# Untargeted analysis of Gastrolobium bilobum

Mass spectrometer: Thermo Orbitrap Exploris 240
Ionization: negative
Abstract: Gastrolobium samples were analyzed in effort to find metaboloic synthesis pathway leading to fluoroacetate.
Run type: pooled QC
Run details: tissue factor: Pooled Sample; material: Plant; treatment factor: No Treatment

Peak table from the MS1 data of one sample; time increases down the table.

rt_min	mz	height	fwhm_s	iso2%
1.04	88.0040	7.2e4	6	-
1.04	234.8322	5.3e4	8	-
1.04	437.2289	3.8e4	2	-
1.05	433.2079	1.9e5	5	-
1.05	203.0186	1.2e5	4	-
1.05	228.0837	1.2e5	2	-
1.05	327.0236	7.7e4	3	-
1.05	449.2029	7.2e4	7	-
1.05	337.0776	6.9e4	2	-
1.05	347.0396	6.0e4	2	-
1.05	257.0781	5.1e4	3	-
1.05	311.1352	4.2e4	5	-
1.05	172.0616	3.4e4	3	-
1.05	417.0788	3.2e5	2	-
1.05	407.0520	1.5e5	2	-
1.05	336.9988	1.5e5	2	-
1.05	133.0506	1.1e5	3	-
1.05	335.0993	9.9e4	2	-
1.05	377.1207	7.9e4	2	-
1.05	145.0507	4.7e4	3	-
1.05	301.1269	3.8e4	2	-
1.06	321.0828	4.5e5	2	-
1.06	391.1361	2.9e5	2	-
1.06	361.1380	1.2e5	4	-
1.06	161.0820	1.2e5	4	-
1.06	268.0550	8.4e4	2	-
1.06	307.0675	8.2e4	2	-
1.06	347.0979	6.5e4	5	-
1.06	68.9958	5.6e4	10	-
1.06	296.0413	5.3e4	2	-
1.06	239.0773	4.0e5	3	-
1.06	199.0644	9.2e4	3	-
1.06	246.0718	6.5e4	3	-
1.06	280.0675	5.8e4	2	-
1.07	244.0939	2.3e5	2	-
1.07	227.0594	1.4e5	2	-
1.07	131.0350	1.1e5	7	-
1.07	322.1144	7.1e4	2	-
1.07	168.0666	5.9e4	2	-
1.07	202.0727	4.2e4	5	-
1.07	91.0101	4.1e4	2	-
1.07	325.1141	3.1e5	5	-
1.07	90.9998	2.4e5	2	-
1.07	92.0344	1.4e5	7	-
1.07	211.0936	1.2e5	3	-
1.07	238.1295	1.2e5	2	-
1.07	284.1367	6.3e4	2	-
1.07	244.0588	5.7e4	4	-
1.07	153.0589	4.9e4	3	-
1.07	61.0206	4.9e4	2	-
1.07	244.9854	4.9e4	3	-
1.07	163.0611	4.4e4	3	-
1.07	541.2734	4.3e4	2	-
1.07	492.3140	1.5e5	1	-
1.07	136.0517	8.6e4	7	-
1.07	184.0746	7.7e4	4	-
1.07	74.0239	4.9e4	4	-
1.07	466.1930	4.4e4	1	-
1.08	245.0771	4.0e4	2	-
1.08	273.0201	9.2e4	2	-
1.08	120.0288	8.9e4	2	-
1.08	292.1766	6.1e4	3	-
1.08	267.0721	4.8e4	2	-
1.08	326.1176	4.7e4	4	-
1.09	179.0384	9.7e4	5	-
1.09	584.3289	5.7e4	3	-
1.09	394.1353	4.0e4	3	-
1.09	103.0036	3.6e5	1	-
1.09	266.1247	1.5e5	3	-
1.09	206.1033	5.2e4	3	-
1.10	73.0295	5.0e5	2	-
1.10	301.0154	3.3e5	2	-
1.10	120.0294	1.7e5	2	-
1.10	366.0499	8.4e4	3	-
1.11	397.1351	1.4e5	2	-
1.11	507.2445	9.5e4	3	-
1.11	227.0581	1.3e5	2	-
1.11	256.0956	3.9e4	1	-
1.11	283.1147	3.7e5	3	-
1.11	327.0570	2.6e5	2	-
1.11	273.0020	2.0e5	2	-
1.11	358.0587	8.5e4	2	-
1.11	333.0465	6.5e4	3	-
1.11	174.9779	4.2e4	2	-
1.11	200.9806	3.8e4	4	-
1.12	159.0299	3.0e5	3	-
1.12	257.9473	2.3e5	3	-
1.12	324.1300	2.0e5	2	-
1.12	403.0993	1.0e5	2	-
1.12	217.9709	9.8e4	2	-
1.12	133.0142	6.4e4	2	-
1.12	201.9969	4.8e5	2	-
1.12	351.0569	2.6e5	2	-
1.12	243.0123	2.4e5	2	-
1.12	185.0067	2.1e5	4	-
1.12	433.1141	6.7e4	2	-
1.12	206.9887	4.9e4	3	-
1.12	201.0647	4.9e4	2	-
1.13	104.0070	4.6e5	2	-
1.13	228.0837	1.7e5	3	-
1.13	258.9861	9.6e4	2	-
1.13	199.0225	6.0e4	2	-
1.13	371.0653	4.0e4	3	-
1.13	231.9242	3.9e4	3	-
1.13	355.0095	3.5e5	12	-
1.13	216.9445	2.1e5	2	-
1.13	305.0012	3.9e4	5	-
1.14	223.0612	1.8e5	6	-
1.14	269.0991	9.7e4	4	-
1.14	244.9706	5.6e4	3	-
1.14	381.1041	4.0e4	2	-
1.14	278.0234	7.9e4	4	-
1.14	325.1504	7.4e4	5	-
1.14	274.0545	3.8e4	2	-
1.15	132.8677	5.1e4	2	-
1.15	199.9418	4.9e4	3	-
1.15	451.1374	4.6e4	1	-
1.15	231.0034	4.0e4	3	-
1.15	238.9785	3.9e4	4	-
1.15	161.0456	3.5e4	3	-
1.15	461.1666	2.5e5	2	-
1.15	493.2292	1.5e5	2	-
1.15	203.9552	1.1e5	3	-
1.15	447.0934	7.9e4	3	-
1.15	425.1951	7.3e4	3	-
1.15	211.0588	5.4e4	3	-
1.15	315.0472	4.9e4	6	-
1.15	345.9634	3.5e4	9	-
1.16	452.2138	2.4e5	2	-
1.16	143.9914	1.8e5	4	-
1.16	125.9809	1.1e5	5	-
1.16	331.1037	9.7e4	2	-
1.16	310.1144	7.9e4	3	-
1.16	289.0023	5.5e4	1	-
1.16	519.1715	5.4e4	2	-
1.16	294.0466	5.4e4	6	-
1.16	547.1572	3.6e4	5	-
1.16	243.9316	5.5e5	5	-
1.16	377.1089	9.8e4	2	-
1.16	207.0147	9.4e4	3	-
1.16	240.0877	9.3e4	7	-
1.16	252.0727	4.7e4	2	-
1.16	159.9653	4.2e4	5	-
1.16	503.2115	3.9e4	2	-
1.16	200.9344	3.6e4	5	-
1.16	187.9813	4.3e5	5	-
1.16	361.1145	1.4e5	3	-
1.16	478.1567	1.2e5	3	-
1.16	141.0169	8.4e4	3	-
1.16	203.9289	7.0e4	4	-
1.16	270.9163	6.6e4	5	-
1.16	124.9840	3.8e4	9	-
1.16	160.9624	3.6e4	4	-
1.17	158.9391	2.6e5	5	-
1.17	272.9590	4.6e4	4	-
1.17	159.9392	4.3e4	4	-
1.17	170.9911	9.9e4	4	-
1.17	162.9399	7.6e4	4	-
1.17	244.9322	7.2e4	5	-
1.17	166.9962	4.2e4	4	-
1.17	120.0316	3.7e4	1	-
1.18	229.9010	6.5e4	5	-
1.18	218.9237	5.1e4	4	-
1.18	466.1931	4.6e4	5	-
1.18	311.9193	3.7e4	4	-
1.18	238.0582	3.6e4	4	-
1.18	428.1491	9.3e4	4	-
1.18	449.2029	7.8e4	5	-
1.18	568.2614	6.6e4	2	-
1.18	441.1613	6.1e4	3	-
1.18	458.1515	5.1e4	2	-
1.18	231.9435	4.9e4	4	-
1.18	506.1876	4.1e4	2	-
1.18	207.0509	3.4e4	3	-
1.18	305.0241	3.4e4	2	-
1.19	323.1349	1.1e5	6	-
1.19	103.0082	7.4e4	2	-
1.19	489.1979	7.0e4	3	-
1.19	157.9313	6.2e4	7	-
1.19	429.1518	5.0e4	4	-
1.19	316.9093	4.0e4	5	-
1.19	551.2710	1.1e5	2	-
1.19	161.9136	6.2e4	9	-
1.19	194.9886	3.9e4	7	-
1.19	186.9340	3.5e4	5	-
1.20	427.1457	5.0e5	5	-
1.20	164.0717	4.6e4	4	-
1.20	273.9814	4.1e4	4	-
1.20	245.9842	4.0e4	8	-
1.20	364.0885	3.6e4	3	-
1.20	369.1403	5.4e5	4	-
1.20	112.0404	4.5e4	3	-
1.20	161.0819	1.7e5	4	-
1.20	245.0070	1.0e5	6	-
1.20	242.0517	9.8e4	3	-
1.20	208.0615	7.1e4	4	-
1.20	410.0516	6.7e4	3	-
1.20	361.1087	6.3e4	1	-
1.20	160.9184	5.3e4	7	-
1.20	179.0561	5.0e4	4	-
